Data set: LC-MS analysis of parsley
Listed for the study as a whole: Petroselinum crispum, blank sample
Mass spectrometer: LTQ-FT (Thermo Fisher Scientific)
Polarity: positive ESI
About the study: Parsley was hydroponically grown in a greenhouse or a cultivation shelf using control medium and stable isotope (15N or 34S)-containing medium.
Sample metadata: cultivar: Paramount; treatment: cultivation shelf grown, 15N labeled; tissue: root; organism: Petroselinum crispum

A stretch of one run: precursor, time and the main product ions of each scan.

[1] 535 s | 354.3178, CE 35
336.060 2
331.131 49
325.880 3
313.325 100
310.933 1
309.247 3
294.982 1
282.019 2
267.964 3
210.967 2
129.109 3

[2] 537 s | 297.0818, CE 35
281.162 100
279.274 11
255.993 2
251.166 5

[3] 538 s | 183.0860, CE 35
165.035 15
159.827 2
146.934 9
141.822 100
129.002 1
104.934 2

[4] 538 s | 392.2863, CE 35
351.775 5
351.110 9
347.055 11
280.020 8
278.913 13
220.778 4
168.062 7
166.928 18
163.018 8
150.031 50
148.949 100

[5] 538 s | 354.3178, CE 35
337.351 2
331.122 37
328.877 1
313.277 100
308.963 4
295.338 4
273.149 6
267.040 2
169.122 1

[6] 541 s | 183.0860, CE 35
164.960 16
159.866 1
147.022 8
141.843 100
129.038 2

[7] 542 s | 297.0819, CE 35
281.153 100
279.185 5
256.062 3
251.149 2

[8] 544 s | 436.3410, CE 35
426.953 1
418.103 1
391.122 100
278.935 3

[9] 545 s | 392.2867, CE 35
367.949 15
354.045 6
351.922 9
347.368 7
346.207 9
294.059 7
280.193 21
279.145 28
258.710 4
167.945 12
167.085 21
150.078 79
148.981 100

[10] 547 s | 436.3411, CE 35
391.058 100
279.078 2

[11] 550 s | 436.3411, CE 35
391.116 100
378.061 1
351.028 1
149.029 4

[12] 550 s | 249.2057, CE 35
240.109 3
232.146 1
231.004 16
228.215 4
219.043 1
212.926 2
207.998 5
207.093 2
205.062 2
203.104 6
201.093 2
193.105 4
188.962 4
175.059 5
173.024 100
154.956 1
135.073 1
116.942 8
114.868 33

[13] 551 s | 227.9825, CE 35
215.932 3
210.099 3
208.999 4
199.196 1
191.014 1
186.886 100
185.008 3
183.227 1
172.042 2
129.016 1

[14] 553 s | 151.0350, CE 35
132.925 3
127.868 100
123.005 2
88.977 3

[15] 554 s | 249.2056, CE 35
236.727 2
231.009 24
226.033 3
224.164 1
222.977 1
220.992 5
219.009 3
212.983 2
211.211 1
207.889 13
204.990 5
202.978 9
201.173 1
193.083 7
190.103 2
189.004 27
174.963 4
172.912 100
159.028 2
142.960 1
116.993 11
114.873 33
101.050 4

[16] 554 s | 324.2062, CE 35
306.981 2
284.064 1
269.194 53
268.120 100
213.180 2
212.105 3

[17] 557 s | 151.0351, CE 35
134.976 11
132.847 100
123.029 16
88.990 13
82.028 17

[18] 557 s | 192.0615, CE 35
192.064 11
179.779 18
177.062 9
174.897 4
174.054 18
171.831 11
171.075 100
163.846 62
160.083 6
156.090 29
154.904 5
151.087 30
135.906 9
135.102 5
57.001 6

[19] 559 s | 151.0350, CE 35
127.872 5
109.842 100

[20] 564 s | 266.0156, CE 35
250.091 1
249.079 2
247.308 2
238.051 8
224.901 100
223.858 8
222.160 7
220.129 8
183.034 3

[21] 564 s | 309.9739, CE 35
286.776 10
285.974 1
269.024 100
267.089 1
265.981 2
264.023 1

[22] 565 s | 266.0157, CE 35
249.965 3
248.315 2
242.989 9
240.132 2
238.061 4
224.977 100
224.010 9
222.994 3
222.096 13
220.048 5

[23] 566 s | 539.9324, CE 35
511.952 40
511.135 6
496.012 2
495.109 2
493.970 100
492.928 10
445.137 1
444.376 2
443.299 1
442.238 1
426.966 1
426.019 3
425.190 4

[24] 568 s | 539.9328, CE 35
511.927 42
493.997 100
493.158 7
466.976 1
443.766 3
427.006 2
426.037 6
425.042 4

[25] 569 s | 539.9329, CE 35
513.930 1
512.871 1
511.808 46
494.960 3
494.049 100
492.948 3
443.838 1
426.811 3
426.096 8
425.092 4

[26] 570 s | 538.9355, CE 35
510.992 37
510.392 7
494.055 1
493.000 100
492.028 4
425.033 9
423.994 1

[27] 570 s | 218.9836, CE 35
200.920 100
173.056 4

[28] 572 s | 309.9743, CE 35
292.123 1
291.232 2
286.892 9
286.134 4
283.035 2
282.109 1
269.021 100
266.994 11
265.992 7
263.975 6
201.050 2
97.022 1

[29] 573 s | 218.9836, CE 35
200.829 100
178.043 1
173.112 4

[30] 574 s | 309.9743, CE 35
297.925 5
292.207 1
291.183 3
288.710 1
286.741 6
286.027 5
283.050 4
282.352 6
279.056 1
268.996 100
267.039 12
265.990 11
264.874 2
264.215 2
263.295 5
197.172 1
169.174 1
147.053 2
94.935 2

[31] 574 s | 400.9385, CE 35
377.179 1
372.838 65
359.861 3
358.743 1
356.899 1
355.054 100
353.978 5
343.256 1
328.052 1
326.930 1
302.149 1
287.116 6
285.060 1
283.165 1

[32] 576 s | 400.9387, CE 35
383.300 2
377.370 2
376.119 1
372.842 47
357.007 2
354.975 100
354.112 9
338.029 3
287.054 14

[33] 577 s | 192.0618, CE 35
172.947 26
164.117 100
156.201 78
150.859 63
120.039 43

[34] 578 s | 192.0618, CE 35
183.044 100
163.991 71
160.140 70
151.115 48
132.844 85

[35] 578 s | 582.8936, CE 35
566.946 35
566.028 22
556.971 1
556.008 9
555.019 7
554.081 2
538.965 100
537.993 58
537.013 1
527.913 1
527.023 1

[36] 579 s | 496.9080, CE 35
468.479 29
467.822 5
452.898 1
451.003 100
440.884 3
424.116 2
422.907 7

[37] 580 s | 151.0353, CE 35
127.897 5
109.851 100

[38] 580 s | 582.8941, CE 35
564.915 38
554.500 3
553.865 3
553.207 3
537.014 100
527.037 1
525.938 1
525.045 2
468.042 1

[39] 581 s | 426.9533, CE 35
403.696 5
399.086 2
385.989 34
384.857 22
383.214 1
380.996 1
380.118 1
348.361 1
330.656 17
328.975 2
313.029 100
312.236 9
311.045 6
198.976 6

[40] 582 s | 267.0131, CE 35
249.211 1
243.747 22
238.784 1
225.834 100
222.990 2
222.153 2
180.199 2

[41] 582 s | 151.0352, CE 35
127.893 4
109.790 100

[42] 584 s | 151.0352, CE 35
127.835 5
109.869 100

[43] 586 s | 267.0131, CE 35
243.823 14
243.159 4
225.865 100

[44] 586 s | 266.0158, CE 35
254.148 3
242.857 15
224.915 100
222.046 10
220.039 5
206.069 1
180.212 13

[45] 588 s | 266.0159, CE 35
249.170 2
242.876 30
238.095 5
227.253 3
224.790 100
222.798 3
222.098 25
220.010 7
182.991 2
155.064 2
108.888 2

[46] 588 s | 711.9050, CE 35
689.517 16
686.540 13
683.801 17
682.615 12
679.506 13
665.831 100
638.967 31
638.039 37
617.922 40
607.977 21
597.936 16
597.284 18
565.828 17

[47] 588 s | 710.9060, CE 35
699.603 24
696.942 22
683.800 34
682.960 51
664.932 100
637.478 32
605.175 17
596.868 86
582.724 22

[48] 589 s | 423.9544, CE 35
415.172 1
406.991 4
400.741 7
399.823 1
397.106 3
384.045 90
382.972 69
381.066 3
379.106 10
367.110 1
351.075 4
328.982 25
328.024 3
327.000 5
312.034 6
311.022 100
310.045 25
308.965 29
201.152 1
184.927 1

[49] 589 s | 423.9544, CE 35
402.476 17
401.391 6
399.071 1
396.951 2
384.935 100
383.841 24
380.157 1
379.461 4
352.984 1
352.180 1
333.162 1
330.930 2
329.922 4
329.118 4
328.228 2
313.096 10
311.940 23
311.034 15
310.108 8

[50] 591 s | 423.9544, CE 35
416.186 1
411.406 2
406.698 1
397.123 4
386.870 3
384.010 75
383.041 52
381.121 5
378.918 8
369.075 3
351.208 2
340.173 1
329.879 3
328.908 20
326.877 4
312.286 4
311.011 100
310.097 20
309.056 23

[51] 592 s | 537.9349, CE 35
511.002 2
509.881 56
493.068 7
492.006 100
491.085 12
424.055 3
423.079 2
